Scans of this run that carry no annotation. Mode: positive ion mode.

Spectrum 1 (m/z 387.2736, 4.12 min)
data = [
    (178.1197, 1799),
    (205.1310, 9999),
    (206.1344, 1085)
]

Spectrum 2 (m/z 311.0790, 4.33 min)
data = [
    (92.0487, 646),
    (108.0438, 2627),
    (131.0012, 467),
    (141.0538, 429),
    (154.0606, 669),
    (155.0710, 410),
    (156.0119, 4472),
    (156.0775, 9999),
    (157.0145, 262),
    (157.0497, 397),
    (157.0792, 528),
    (173.0579, 989),
    (218.0224, 1084),
    (230.0827, 291),
    (245.1029, 1273),
    (311.0785, 2364)
]

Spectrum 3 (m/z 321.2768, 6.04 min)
data = [
    (127.0742, 592),
    (139.0746, 337),
    (149.0116, 406),
    (209.1515, 9999),
    (210.1546, 1039),
    (321.2762, 1241)
]

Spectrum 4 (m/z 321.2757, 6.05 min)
data = [
    (127.0726, 1004),
    (139.0737, 763),
    (149.0111, 360),
    (209.1518, 9999),
    (210.1553, 862),
    (321.2740, 1300)
]

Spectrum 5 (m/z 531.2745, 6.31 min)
data = [
    (118.0862, 474),
    (119.0859, 9999),
    (120.0890, 1132),
    (133.0650, 1715),
    (135.0810, 460),
    (263.1274, 865),
    (264.1275, 258),
    (437.1938, 1026),
    (438.1982, 258)
]

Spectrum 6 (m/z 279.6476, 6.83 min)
data = [
    (86.0978, 1042),
    (95.0888, 632),
    (104.1069, 4475),
    (105.0714, 549),
    (112.9915, 1341),
    (118.9208, 868),
    (124.9993, 1855),
    (131.0032, 2049),
    (133.0651, 1987),
    (136.9323, 2126),
    (139.0316, 1272),
    (149.0141, 2043),
    (154.9420, 2196),
    (162.9463, 1695),
    (163.0177, 1139),
    (172.9527, 1368),
    (180.9556, 1682),
    (184.0727, 9999),
    (185.0794, 528),
    (190.9635, 1556),
    (198.9708, 1938),
    (210.9673, 1098),
    (216.9788, 2732),
    (228.9782, 1223),
    (246.9930, 612)
]

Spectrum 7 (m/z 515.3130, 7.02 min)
data = [
    (86.0977, 529),
    (104.1078, 4231),
    (146.9816, 1545),
    (180.9559, 202),
    (184.0741, 464),
    (240.1001, 268),
    (313.2746, 2617),
    (314.2763, 379),
    (415.2228, 222),
    (449.1970, 226),
    (459.2489, 9999),
    (460.2507, 1518),
    (478.2655, 238),
    (478.3284, 909),
    (479.3258, 277),
    (485.7745, 322),
    (486.2748, 223),
    (515.3138, 551)
]

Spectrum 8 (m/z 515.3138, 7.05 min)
data = [
    (86.0973, 454),
    (104.1078, 3210),
    (105.1119, 367),
    (140.0686, 364),
    (146.9823, 2009),
    (184.0724, 398),
    (254.9973, 217),
    (313.2727, 2048),
    (314.2805, 248),
    (335.1947, 322),
    (353.2016, 429),
    (359.1766, 226),
    (459.2486, 9999),
    (460.2497, 1437),
    (478.3289, 429),
    (479.3375, 274)
]

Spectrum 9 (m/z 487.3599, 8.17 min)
data = [
    (133.1018, 1705),
    (134.1058, 323),
    (149.0950, 879),
    (305.1627, 192),
    (487.3602, 9999)
]

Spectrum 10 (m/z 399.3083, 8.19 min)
data = [
    (175.0166, 2207),
    (176.0180, 235),
    (231.0767, 818),
    (399.3085, 9999)
]

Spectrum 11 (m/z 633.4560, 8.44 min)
data = [
    (353.2622, 364),
    (631.4583, 395),
    (633.4543, 9999)
]

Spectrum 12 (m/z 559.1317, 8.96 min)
data = [
    (223.0646, 600),
    (225.0548, 953),
    (285.0102, 656),
    (287.0049, 514),
    (299.0637, 916),
    (301.0538, 804),
    (356.0717, 619),
    (357.0686, 1373),
    (559.1329, 9999)
]

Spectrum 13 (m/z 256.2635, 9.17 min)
data = [
    (70.0661, 679),
    (83.0858, 1056),
    (84.0813, 1239),
    (97.1004, 721),
    (98.0980, 496),
    (238.2468, 821),
    (256.2620, 9999)
]

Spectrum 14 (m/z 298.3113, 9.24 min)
data = [
    (102.0907, 1042),
    (256.2635, 3391),
    (257.2641, 966),
    (258.2720, 453),
    (296.2928, 415),
    (298.3098, 9999)
]

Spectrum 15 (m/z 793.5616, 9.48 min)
data = [
    (86.0975, 257),
    (124.9991, 310),
    (146.9827, 1051),
    (184.0738, 9999),
    (185.0772, 1092),
    (186.0761, 312),
    (599.5078, 346),
    (600.5062, 261),
    (621.4879, 903),
    (622.4920, 329),
    (745.4763, 1030),
    (746.4822, 446),
    (782.5723, 1004),
    (783.5712, 542)
]

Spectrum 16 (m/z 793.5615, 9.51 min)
data = [
    (125.0020, 263),
    (146.9805, 906),
    (184.0734, 9999),
    (185.0773, 1230),
    (186.0781, 312),
    (599.5037, 408),
    (621.4861, 1081),
    (622.4843, 427),
    (745.4711, 785),
    (746.4774, 505),
    (747.4832, 247),
    (782.5662, 839),
    (783.5743, 644),
    (790.6124, 217)
]

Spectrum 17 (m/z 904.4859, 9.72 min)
data = [
    (102.0907, 263),
    (104.1084, 308),
    (184.0719, 814),
    (263.2354, 447),
    (289.9803, 266),
    (303.9839, 357),
    (305.9798, 9999),
    (306.9827, 1936),
    (307.9836, 324),
    (502.3331, 360),
    (575.5168, 259),
    (599.5002, 389),
    (600.5140, 353),
    (601.5175, 823),
    (602.5192, 506),
    (603.5314, 529),
    (604.5449, 357),
    (624.2439, 282),
    (902.4793, 515),
    (904.4796, 5283)
]

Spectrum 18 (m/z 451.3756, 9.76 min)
data = [
    (270.3194, 548),
    (408.4165, 613),
    (451.3756, 9999)
]

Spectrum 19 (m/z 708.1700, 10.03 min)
data = [
    (224.0690, 422),
    (225.0569, 699),
    (226.0434, 449),
    (282.2734, 695),
    (300.0638, 475),
    (301.0621, 616),
    (355.0669, 510),
    (356.0719, 506),
    (357.0728, 879),
    (358.0695, 616),
    (359.0466, 356),
    (360.0321, 589),
    (361.0265, 497),
    (362.0281, 422),
    (431.0875, 532),
    (708.1716, 9999)
]

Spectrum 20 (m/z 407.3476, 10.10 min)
data = [
    (86.0984, 576),
    (125.0007, 1886),
    (166.0640, 377),
    (184.0728, 9999),
    (264.2686, 6943),
    (265.2732, 1196)
]

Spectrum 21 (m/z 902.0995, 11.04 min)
data = [
    (87.0447, 681),
    (200.1190, 259),
    (341.1898, 322),
    (359.2068, 372),
    (417.2509, 336),
    (475.2857, 339),
    (533.3380, 462),
    (601.5216, 309),
    (602.5252, 256),
    (603.5161, 299),
    (649.4135, 386),
    (707.4546, 548),
    (898.7682, 266),
    (899.7608, 429),
    (902.0984, 9999)
]

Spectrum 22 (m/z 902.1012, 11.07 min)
data = [
    (157.1266, 433),
    (475.2934, 500),
    (591.3704, 461),
    (601.5141, 765),
    (603.5229, 613),
    (649.4118, 635),
    (900.1041, 483),
    (902.1016, 9999)
]

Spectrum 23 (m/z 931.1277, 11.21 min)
data = [
    (265.2528, 530),
    (307.2674, 345),
    (337.1718, 277),
    (475.2893, 533),
    (575.5084, 329),
    (591.3785, 329),
    (601.5153, 1292),
    (602.5205, 357),
    (649.4061, 322),
    (707.4481, 268),
    (708.4484, 243),
    (765.5192, 377),
    (907.6505, 252),
    (928.6484, 479),
    (931.1190, 9999)
]

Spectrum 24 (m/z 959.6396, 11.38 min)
data = [
    (99.0807, 286),
    (233.1750, 265),
    (417.2458, 226),
    (475.2852, 268),
    (533.3381, 330),
    (591.3667, 354),
    (649.4186, 378),
    (650.4265, 238),
    (707.4549, 440),
    (823.5317, 244),
    (881.5747, 387),
    (901.7270, 235),
    (957.6487, 333),
    (959.6371, 9999)
]

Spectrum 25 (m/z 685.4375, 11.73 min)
data = [
    (685.3388, 368),
    (685.4371, 9999)
]

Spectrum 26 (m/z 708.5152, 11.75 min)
data = [
    (439.2058, 765),
    (495.2661, 6230),
    (496.2739, 1880),
    (497.2773, 264),
    (551.3291, 8905),
    (552.3326, 3847),
    (553.3301, 796),
    (607.3912, 9999),
    (608.3948, 4675),
    (609.3947, 1157),
    (663.4555, 9037),
    (664.4567, 3820),
    (665.4581, 1001),
    (708.5149, 317)
]

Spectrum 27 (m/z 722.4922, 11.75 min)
data = [
    (439.2028, 1076),
    (440.2073, 432),
    (495.2071, 211),
    (495.2665, 7695),
    (496.2716, 2390),
    (497.2732, 450),
    (551.3288, 9999),
    (552.3307, 3586),
    (553.3348, 692),
    (607.3893, 9174),
    (608.3931, 3813),
    (609.3973, 967),
    (663.4534, 7499),
    (664.3712, 200),
    (664.4554, 3193),
    (665.4633, 643),
    (685.2844, 235),
    (685.4365, 8954),
    (686.4365, 2544)
]

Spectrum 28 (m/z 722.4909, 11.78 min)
data = [
    (363.1842, 205),
    (383.1401, 259),
    (439.2006, 1601),
    (440.1990, 479),
    (495.2668, 7802),
    (496.2695, 2472),
    (497.2714, 272),
    (551.2399, 274),
    (551.3281, 9799),
    (552.3340, 4399),
    (553.3336, 1048),
    (607.3915, 9999),
    (608.3277, 213),
    (608.3940, 4902),
    (609.3990, 812),
    (663.4533, 6747),
    (664.4608, 3364),
    (665.4614, 576),
    (685.4349, 8710),
    (686.4420, 2619)
]

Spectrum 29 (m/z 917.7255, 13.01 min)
data = [
    (319.2227, 479),
    (599.5024, 381),
    (621.4971, 416),
    (622.4952, 258),
    (637.4777, 1099),
    (638.4815, 327),
    (914.6531, 239),
    (917.7230, 9999)
]

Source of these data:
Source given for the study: food metagenome
Mass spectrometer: maXis
Food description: jasmine rice uncooked
Method: C18 RP-UHPLC, positive mode LC-MS/MS, Bruker maXis Impact
Material: Rice_raw_white
Extract: ethanol
Title: GFOP - Food - Plate22 grain complex
